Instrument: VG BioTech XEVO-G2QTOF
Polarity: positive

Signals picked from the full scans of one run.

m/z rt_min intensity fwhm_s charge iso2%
203.178 5.10 9.4e2 3 1 -
575.288 5.10 8.6e2 2 - -
591.290 5.10 6.0e2 1 - -
575.283 5.10 8.6e2 1 - -
625.295 5.10 6.8e2 2 - -
438.188 5.10 6.6e2 2 - -
610.304 5.10 5.8e2 1 - -
606.288 5.10 5.0e2 1 - -
221.189 5.10 6.4e2 3 - -
737.351 5.10 6.7e2 1 - -
219.174 5.10 1.0e3 3 - -
285.218 5.10 8.1e2 1 1 -
625.262 5.11 5.0e2 1 - -
739.336 5.11 5.6e2 2 - -
541.205 5.11 5.0e2 2 - -
158.961 5.11 6.9e2 12 - -
739.357 5.11 6.0e2 1 - -
576.295 5.12 6.5e2 1 - -
111.019 5.12 5.9e2 6 - -
460.308 5.12 5.6e2 1 - -
575.285 5.12 8.6e2 1 - -
201.164 5.12 1.2e3 3 - -
425.307 5.12 8.0e2 1 - -
591.274 5.13 1.5e3 2 - -
689.365 5.13 6.6e2 1 - -
844.290 5.13 6.0e2 2 - -
707.363 5.13 1.1e3 2 1 -
203.179 5.13 7.3e2 2 - -
467.233 5.13 5.4e2 2 - -
593.294 5.13 1.0e3 2 - -
191.141 5.13 6.1e2 1 - -
207.065 5.14 9.2e2 4 - -
624.274 5.14 5.9e2 1 - -
624.291 5.14 7.7e2 3 - -
689.354 5.14 7.7e2 1 - -
301.215 5.14 5.0e2 1 - -
691.365 5.14 9.3e2 3 - -
440.284 5.14 5.9e2 1 - -
173.131 5.14 5.1e2 3 - -
442.306 5.14 8.4e2 2 - -
